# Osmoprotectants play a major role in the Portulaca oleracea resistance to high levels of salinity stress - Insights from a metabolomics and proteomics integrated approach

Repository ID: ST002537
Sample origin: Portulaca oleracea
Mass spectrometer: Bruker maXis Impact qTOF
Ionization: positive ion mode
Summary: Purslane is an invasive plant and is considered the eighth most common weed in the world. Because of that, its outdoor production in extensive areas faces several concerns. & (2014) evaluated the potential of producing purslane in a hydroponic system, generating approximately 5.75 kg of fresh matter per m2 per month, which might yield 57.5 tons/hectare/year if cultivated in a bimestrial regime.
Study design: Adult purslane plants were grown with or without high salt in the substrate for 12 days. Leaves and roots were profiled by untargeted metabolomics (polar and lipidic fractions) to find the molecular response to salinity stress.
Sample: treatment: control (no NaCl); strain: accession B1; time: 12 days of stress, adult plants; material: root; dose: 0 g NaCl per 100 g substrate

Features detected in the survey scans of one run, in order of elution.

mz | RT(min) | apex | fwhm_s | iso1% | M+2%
780.6 | 16.10 | 8.7e2 | 62 | - | -
505.8 | 16.10 | 8.2e2 | 27 | - | -
880.7 | 16.11 | 2.6e3 | 11 | - | -
899.8 | 16.12 | 1.2e3 | 9 | - | -
809.7 | 16.12 | 1.1e3 | 32 | - | -
882.7 | 16.12 | 1.0e3 | 8 | - | -
409.4 | 16.13 | 1.3e3 | 18 | - | -
885.7 | 16.13 | 8.7e2 | 6 | - | -
327.2 | 16.15 | 1.3e3 | 4 | - | -
797.6 | 16.15 | 9.1e2 | 22 | - | -
563.6 | 16.15 | 8.7e2 | 12 | - | -
821.7 | 16.15 | 8.2e2 | 7 | - | -
881.7 | 16.16 | 2.2e3 | 10 | - | -
694.7 | 16.16 | 1.1e3 | 16 | - | -
829.7 | 16.17 | 1.2e3 | 43 | - | -
720.2 | 16.17 | 9.5e2 | 14 | - | -
817.6 | 16.17 | 8.2e2 | 12 | - | -
294.9 | 16.17 | 2.5e3 | 14 | - | -
682.6 | 16.17 | 1.3e3 | 10 | 54 | -
550.6 | 16.17 | 9.6e2 | 7 | - | -
293.2 | 16.19 | 1.3e3 | 12 | - | -
855.7 | 16.21 | 1.2e3 | 9 | - | -
327.2 | 16.21 | 1.1e3 | 3 | - | -
458.3 | 16.21 | 9.6e2 | 14 | - | -
491.8 | 16.21 | 8.5e2 | 11 | - | -
587.4 | 16.22 | 1.1e3 | 23 | - | -
453.8 | 16.22 | 8.8e2 | 2 | - | -
430.2 | 16.22 | 9.0e2 | 19 | - | -
700.8 | 16.22 | 8.8e2 | 13 | - | -
739.5 | 16.22 | 8.5e2 | 4 | - | -
839.1 | 16.23 | 8.8e2 | 39 | - | -
301.1 | 16.25 | 1.1e3 | 9 | - | -
855.7 | 16.26 | 1.7e3 | 7 | 58 | -
834.7 | 16.27 | 2.5e3 | 15 | - | -
369.3 | 16.27 | 1.3e3 | 7 | - | -
378.9 | 16.27 | 8.2e2 | 8 | - | -
778.2 | 16.27 | 1.1e3 | 13 | - | -
1041.7 | 16.28 | 9.3e2 | 4 | - | -
836.7 | 16.28 | 9.1e2 | 33 | - | -
821.7 | 16.28 | 8.3e2 | 12 | - | -
